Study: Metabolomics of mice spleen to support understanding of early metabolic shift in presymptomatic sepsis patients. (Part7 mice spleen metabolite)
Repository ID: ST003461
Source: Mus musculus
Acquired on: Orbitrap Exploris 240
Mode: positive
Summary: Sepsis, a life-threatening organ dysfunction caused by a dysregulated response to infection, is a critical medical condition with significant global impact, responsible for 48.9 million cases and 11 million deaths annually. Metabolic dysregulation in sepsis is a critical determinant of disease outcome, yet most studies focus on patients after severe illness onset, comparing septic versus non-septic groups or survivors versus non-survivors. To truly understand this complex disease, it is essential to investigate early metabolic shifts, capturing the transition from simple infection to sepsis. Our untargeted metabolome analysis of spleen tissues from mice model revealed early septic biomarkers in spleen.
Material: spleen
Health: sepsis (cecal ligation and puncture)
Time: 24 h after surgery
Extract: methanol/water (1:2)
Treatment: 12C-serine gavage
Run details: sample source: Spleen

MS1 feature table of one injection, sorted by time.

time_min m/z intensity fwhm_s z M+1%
5.94 85.065 2.8e5 3 - -
5.94 376.724 2.0e5 3 - -
5.95 261.090 6.6e5 3 - -
5.95 253.152 5.7e5 3 - -
5.95 313.122 5.0e5 4 1 17
5.95 476.249 4.2e5 3 2 42
5.95 384.722 1.8e5 4 - -
5.96 310.174 6.2e5 3 - -
5.96 199.144 5.9e5 3 - -
5.96 442.747 5.1e5 3 2 51
5.96 344.228 3.0e5 3 - -
5.96 365.182 3.0e5 4 2 48
5.98 361.198 6.4e5 3 - -
5.98 462.289 5.3e5 3 2 49
5.98 334.161 4.9e5 3 - -
5.98 556.309 3.7e5 3 - -
5.98 692.371 3.3e5 3 3 131
5.98 666.360 2.1e5 3 - -
5.98 668.693 1.9e5 3 3 112
5.98 369.213 1.7e5 3 - -
5.99 617.705 1.5e6 3 3 97
5.99 689.027 1.4e6 3 3 80
5.99 678.381 9.6e5 4 3 94
5.99 74.599 7.9e5 2 - -
5.99 74.562 7.6e5 2 - -
5.99 283.126 5.0e5 3 - -
5.99 463.530 4.7e5 3 2 50
5.99 670.320 3.3e5 3 2 60
5.99 696.354 3.1e5 3 3 117
5.99 517.022 2.0e5 3 - -
5.99 197.128 2.0e5 3 - -
5.99 165.112 2.0e5 3 - -
5.99 517.273 1.9e5 3 - -
5.99 447.215 1.8e5 3 - -
6.00 255.131 8.3e5 3 - -
6.00 355.905 4.6e5 3 3 55
6.00 215.139 4.2e5 3 - -
6.00 120.065 3.1e5 3 - -
6.00 613.535 2.9e5 3 - -
6.00 405.680 2.8e5 3 - -
6.00 332.218 2.8e5 3 - -
6.00 824.273 2.6e5 3 - -
6.00 483.257 2.5e5 3 - -
6.00 415.219 2.2e5 3 - -
6.00 441.199 2.2e5 3 - -
6.01 362.164 1.6e6 3 2 35
6.01 507.269 6.0e5 3 - -
6.01 256.175 5.7e5 3 - -
6.01 645.394 5.3e5 3 1 33
6.01 251.106 4.9e5 3 - -
6.01 133.086 4.4e5 3 - -
6.01 458.746 3.7e5 3 - -
6.01 723.321 2.1e5 3 - -
6.01 823.872 2.0e5 3 - -
6.02 219.134 1.3e6 3 - -
6.02 229.118 5.7e5 3 - -
6.02 269.111 5.2e5 3 - -
6.02 708.404 4.5e5 3 1 41
6.02 646.716 4.2e5 3 3 116
6.02 274.212 3.8e5 3 - -
6.02 201.123 3.7e5 3 - -
6.02 595.016 3.4e5 3 3 97
6.02 371.265 3.1e5 3 - -
6.02 304.187 2.8e5 3 - -
6.02 282.142 2.7e5 3 - -
6.02 365.218 2.3e5 2 - -
6.02 359.229 1.8e5 7 - -
6.02 485.289 1.7e5 3 - -
6.03 576.343 8.4e5 3 3 58
6.03 345.213 6.6e5 3 - -
6.03 521.553 6.0e5 3 - -
6.03 293.117 4.6e5 3 - -
6.03 302.207 4.2e5 4 - -
6.03 521.302 3.9e5 3 - -
6.03 367.195 1.7e5 3 - -
6.04 221.095 6.6e5 3 - -
6.04 744.087 5.8e5 3 3 109
6.04 391.730 2.7e5 3 - -
6.04 452.285 2.4e5 3 - -
6.04 243.077 2.4e5 3 - -
6.05 292.133 1.1e6 3 - -
6.05 296.158 6.9e5 3 - -
6.05 104.053 5.6e5 3 - -
6.05 310.140 3.8e5 3 - -
6.05 654.357 3.4e5 3 1 54
6.05 189.106 2.7e5 3 - -
6.05 398.720 2.0e5 5 - -
6.05 437.276 1.8e5 2 - -
6.05 677.329 1.8e5 3 - -
6.05 364.226 1.7e5 3 - -
6.06 295.165 1.8e6 3 - -
6.06 257.093 1.1e6 3 - -
6.06 275.100 1.1e6 3 - -
6.06 516.778 9.9e5 3 2 53
6.06 596.774 4.8e5 3 2 60
6.06 218.084 4.5e5 3 - -
6.06 410.227 4.5e5 3 2 47
6.06 681.405 3.8e5 3 - -
6.06 282.120 3.1e5 3 - -
6.06 652.366 3.0e5 3 3 116
6.06 456.766 2.9e5 3 2 49
6.06 499.785 2.5e5 3 - -
6.06 436.219 2.0e5 3 - -
6.06 641.361 2.0e5 3 - -
6.06 207.113 2.0e5 3 - -
6.06 377.714 1.9e5 3 - -
6.08 633.359 9.6e5 3 3 114
6.08 491.260 7.6e5 2 1 31
6.08 350.171 5.9e5 4 1 19
6.08 260.160 5.2e5 3 - -
6.08 407.265 4.9e5 3 - -
6.08 686.360 4.2e5 3 2 73
6.08 292.171 3.9e5 3 - -
6.08 376.724 3.7e5 3 2 35
6.08 435.271 3.4e5 3 - -
6.08 416.287 3.3e5 3 - -
6.08 694.376 3.0e5 3 - -
6.08 657.037 2.8e5 3 3 76
6.08 682.893 2.7e5 3 2 76
6.08 817.947 2.7e5 3 2 81
6.08 346.197 2.1e5 3 - -
6.08 189.123 2.0e5 3 - -
6.08 583.335 2.0e5 3 - -
6.09 700.069 1.0e6 5 3 119
6.09 302.111 8.8e5 3 - -
6.09 302.219 8.4e5 3 - -
6.09 638.031 7.2e5 3 3 114
6.09 675.726 7.1e5 3 3 113
6.09 543.386 7.0e5 3 - -
6.09 263.103 5.1e5 2 - -
6.09 464.303 4.2e5 2 - -
6.09 546.305 4.1e5 3 - -
6.09 347.208 4.0e5 3 - -
6.09 507.297 3.3e5 2 - -
6.09 135.102 3.0e5 7 - -
6.09 507.047 2.7e5 3 - -
6.09 580.682 2.4e5 3 - -
6.09 344.181 2.2e5 3 - -
6.09 401.714 2.0e5 3 2 43
6.09 525.803 1.8e5 2 - -
6.10 300.199 5.3e5 3 2 38
6.10 584.305 3.2e5 2 - -
6.10 371.229 2.9e5 4 - -
6.10 743.373 2.5e5 3 - -
6.11 391.228 1.7e6 3 3 66
6.11 213.160 9.8e5 3 - -
6.11 378.202 9.7e5 6 1 18
6.11 354.200 9.1e5 3 - -
6.11 419.251 6.9e5 3 2 42
6.11 532.253 6.3e5 3 2 50
6.11 603.574 6.1e5 3 2 44
6.11 603.323 5.3e5 3 2 103
6.11 599.391 5.1e5 3 1 28
6.11 314.207 3.8e5 3 - -
6.11 613.298 3.7e5 2 - -
6.11 758.408 3.7e5 3 3 121
6.11 318.148 3.0e5 4 - -
6.11 277.118 2.9e5 3 - -
6.11 804.095 2.9e5 3 3 191
6.11 413.222 2.9e5 3 - -
6.11 405.727 2.4e5 4 - -
6.11 416.250 1.7e5 3 - -
6.12 294.145 1.8e6 3 1 16
6.12 359.265 8.3e5 5 1 18
6.12 261.144 7.2e5 3 - -
6.12 743.933 4.4e5 3 - -
6.12 892.718 4.4e5 3 - -
6.12 498.741 3.8e5 2 - -
6.12 892.918 3.6e5 3 - -
6.12 892.116 3.0e5 3 1 57
6.12 113.096 2.7e5 5 - -
6.12 388.254 2.4e5 3 - -
6.12 435.224 2.3e5 3 - -
6.12 117.091 1.9e5 8 - -
6.13 699.405 1.4e6 3 3 102
6.13 223.108 1.1e6 3 - -
6.13 525.056 8.1e5 3 - -
6.13 524.806 6.9e5 3 2 72
6.13 666.383 6.0e5 3 3 94
6.13 375.214 4.9e5 3 - -
6.13 892.517 4.5e5 3 - -
6.13 892.317 4.2e5 3 - -
6.13 313.186 4.1e5 3 - -
6.13 743.766 3.3e5 2 3 116
6.13 664.908 2.8e5 3 - -
6.13 222.149 2.8e5 3 - -
6.13 664.659 2.6e5 4 - -
6.13 387.296 2.4e5 3 - -
6.13 902.716 2.2e5 3 - -
6.13 158.118 2.1e5 5 - -
6.13 744.267 2.0e5 4 - -
6.13 902.918 1.8e5 3 - -
6.13 502.288 1.7e5 3 - -
6.14 225.121 9.5e5 4 1 8
6.14 276.134 7.2e5 4 - -
6.14 310.140 6.7e5 3 - -
6.14 132.102 6.6e5 3 - -
6.14 515.330 3.8e5 3 - -
6.14 69.070 2.8e5 3 - -
6.14 680.361 2.7e5 8 - -
6.14 279.101 2.6e5 3 - -
6.14 185.071 2.4e5 3 - -
6.14 285.124 2.1e5 3 - -
6.14 171.113 1.7e5 5 - -
6.15 579.275 1.8e6 3 1 30
6.15 284.101 1.0e6 3 - -
6.15 414.236 4.8e5 3 3 57
6.15 640.839 4.5e5 3 2 58
6.15 507.244 4.4e5 3 2 53
6.15 602.333 4.4e5 3 - -
6.15 314.181 4.2e5 3 - -
6.15 283.176 4.1e5 3 - -
6.15 159.092 4.0e5 3 - -
6.15 413.240 3.3e5 3 - -
6.15 297.154 3.1e5 3 - -
6.16 714.451 1.6e6 2 1 40
6.16 387.272 1.2e6 3 - -
6.16 295.165 1.2e6 3 - -
6.16 253.152 1.1e6 3 - -
6.16 441.227 8.1e5 3 - -
6.16 227.079 7.2e5 3 - -
6.16 916.730 5.9e5 2 - -
6.16 116.071 4.9e5 19 - -
6.16 130.086 4.6e5 3 - -
6.16 474.743 4.6e5 3 - -
6.16 331.198 3.9e5 3 - -
6.16 717.074 3.8e5 3 - -
6.16 72.081 3.4e5 4 - -
6.16 631.331 3.4e5 3 - -
6.16 917.130 3.1e5 3 - -
6.16 521.253 3.0e5 3 - -
6.16 916.931 3.0e5 3 - -
6.16 415.303 2.6e5 3 - -
6.16 614.866 2.6e5 3 - -
6.16 305.022 2.6e5 3 - -
6.16 490.306 2.5e5 3 - -
6.16 701.723 2.2e5 3 - -
6.16 916.529 1.8e5 3 - -
6.17 566.317 1.4e6 3 2 96
6.17 570.072 9.8e5 3 - -
6.17 773.762 6.6e5 3 3 135
6.17 580.573 6.3e5 3 2 95
6.17 567.069 6.2e5 3 - -
6.17 580.824 5.8e5 3 - -
6.17 357.729 4.9e5 3 - -
6.17 373.245 4.7e5 3 - -
6.17 637.870 4.6e5 3 - -
6.17 199.058 4.3e5 5 - -
6.17 507.267 4.2e5 3 2 55
6.17 425.917 3.7e5 2 - -
6.17 408.722 3.7e5 2 - -
6.17 251.137 3.4e5 10 - -
6.17 290.171 3.3e5 3 - -
6.17 368.229 2.9e5 3 - -
6.17 336.179 2.6e5 3 - -
6.17 671.351 2.6e5 3 - -
6.17 356.248 2.1e5 3 - -
6.19 192.069 1.2e6 3 - -
6.19 117.055 1.1e6 4 - -
6.19 324.155 9.6e5 3 - -
6.19 144.066 8.4e5 3 - -
6.19 426.235 7.5e5 3 2 43
6.19 214.051 6.5e5 2 - -
6.19 358.198 6.0e5 3 - -
6.19 269.147 5.4e5 4 - -
6.19 498.241 5.1e5 5 - -
6.19 174.058 5.1e5 2 - -
6.19 759.426 4.4e5 3 3 137
6.19 392.714 4.1e5 3 - -
6.19 209.138 3.8e5 3 - -
6.19 312.153 3.4e5 5 - -
6.19 150.058 3.1e5 3 - -
6.19 455.240 3.0e5 3 - -
6.19 570.573 2.7e5 3 - -
6.19 584.077 2.5e5 3 - -
6.19 393.717 2.2e5 3 - -
6.19 456.743 2.0e5 3 2 70
6.19 693.395 2.0e5 3 - -
6.20 446.232 1.3e6 3 2 51
6.20 259.105 1.3e6 3 - -
6.20 289.116 1.2e6 3 - -
6.20 648.026 6.2e5 3 3 110
6.20 414.214 4.7e5 3 - -
6.20 906.496 4.2e5 3 3 111
6.20 185.128 3.9e5 3 - -
6.20 468.269 3.6e5 4 - -
6.20 473.241 2.8e5 3 - -
6.20 680.124 2.3e5 3 2 106
6.21 649.345 1.1e6 3 3 102
6.21 316.127 9.8e5 3 - -
6.21 168.099 8.6e5 3 - -
6.21 401.203 5.8e5 3 - -
6.21 304.186 5.1e5 4 - -
6.21 374.721 4.9e5 3 2 50
6.21 326.169 4.5e5 3 - -
6.21 282.142 3.2e5 3 - -
6.21 249.123 3.0e5 3 - -
6.21 260.160 2.4e5 4 - -
6.22 274.176 1.6e6 3 1 15
6.22 379.877 1.5e6 3 3 55
6.22 534.290 1.4e6 3 3 72
6.22 501.972 1.1e6 3 3 66
6.22 800.931 1.0e6 3 2 74
6.22 431.706 9.4e5 3 2 40
6.22 243.134 6.7e5 3 - -
6.22 599.390 6.4e5 3 - -
6.22 580.303 5.7e5 4 2 75
6.22 402.235 5.4e5 3 - -
6.22 749.383 4.4e5 2 - -
6.22 596.272 4.2e5 3 - -
6.22 300.700 3.8e5 3 - -
6.22 472.324 2.9e5 5 - -
6.22 704.822 2.7e5 3 - -
6.22 143.082 2.6e5 3 - -
6.22 572.312 2.3e5 2 - -
6.22 694.377 2.2e5 6 - -
6.23 233.150 1.7e6 3 - -
6.23 357.212 2.6e5 5 - -
6.23 685.273 2.4e5 3 - -
6.23 374.239 2.4e5 5 - -
6.24 763.082 1.0e6 3 3 105
6.24 572.813 8.4e5 3 - -
6.24 507.724 8.0e5 3 2 51
6.24 572.563 6.8e5 3 2 64
6.24 389.240 5.3e5 3 - -
6.24 722.415 3.9e5 3 2 59
6.24 463.724 3.2e5 3 - -
6.24 523.692 3.2e5 3 - -
6.24 411.221 2.9e5 3 - -
6.24 647.731 2.8e5 3 - -
6.24 338.171 2.6e5 5 - -
6.24 573.314 2.4e5 3 - -
6.24 792.404 2.4e5 3 - -
6.24 722.583 2.4e5 3 3 98
6.24 215.139 1.7e5 7 - -
6.25 553.822 1.3e6 3 - -
6.25 553.572 1.1e6 3 2 79
6.25 866.898 7.2e5 3 - -
6.25 867.099 7.0e5 3 - -
6.25 500.356 6.9e5 3 - -
6.25 866.698 6.1e5 3 - -
6.25 867.300 4.7e5 3 - -
6.25 332.218 4.6e5 3 - -
6.25 314.208 4.2e5 3 - -
6.25 554.324 3.3e5 3 - -
6.25 866.496 3.2e5 3 1 75
6.25 745.757 2.7e5 2 - -
6.25 876.899 2.5e5 4 - -
6.25 755.733 2.5e5 3 3 116
6.25 722.750 2.2e5 3 - -
6.26 295.129 1.3e6 3 - -
6.26 277.118 1.2e6 3 - -
6.26 261.127 1.1e6 3 - -
6.26 296.158 9.8e5 3 - -
6.26 625.788 7.2e5 3 2 65
6.26 641.756 6.8e5 3 2 64
6.26 185.128 5.9e5 3 - -
6.26 239.137 5.9e5 2 - -
6.26 417.527 5.3e5 3 3 59
6.26 525.555 5.0e5 2 - -
6.26 607.078 4.7e5 3 - -
6.26 485.772 3.9e5 3 - -
6.26 650.363 3.8e5 3 - -
6.26 593.340 3.4e5 3 - -
6.26 606.828 3.0e5 3 2 117
6.26 707.399 2.6e5 3 - -
6.26 391.197 2.6e5 3 - -
6.26 876.697 2.5e5 3 - -
6.26 525.806 2.4e5 3 - -
6.26 428.173 2.4e5 3 - -
6.26 877.099 2.2e5 3 - -
6.26 371.229 2.2e5 3 - -
6.26 343.198 2.0e5 3 - -
6.26 718.378 1.7e5 5 - -
6.26 541.804 1.7e5 3 - -
6.27 604.831 1.6e6 3 2 65
6.27 492.780 1.2e6 3 2 47
6.27 538.962 9.2e5 3 3 89
6.27 297.144 8.9e5 3 - -
6.27 408.686 6.9e5 3 - -
6.27 761.773 5.6e5 3 - -
6.27 470.783 5.4e5 3 - -
6.27 804.442 5.0e5 3 2 87
6.27 705.077 4.1e5 3 - -
6.27 403.556 3.7e5 3 - -
6.27 807.941 3.5e5 3 - -
6.27 565.825 3.3e5 3 2 98
6.27 523.293 3.2e5 3 - -
6.27 460.313 3.1e5 3 - -
6.27 447.229 2.6e5 3 - -
6.27 632.080 2.0e5 3 2 94
6.29 263.140 1.3e6 6 - -
6.29 762.091 1.3e6 3 3 108
6.29 484.259 1.1e6 3 2 87
6.29 729.081 6.0e5 3 3 86
6.29 568.316 5.6e5 3 2 51
6.29 572.071 5.4e5 3 - -
6.29 641.856 4.8e5 3 - -
6.29 209.138 4.5e5 3 - -
6.29 438.714 4.5e5 3 - -
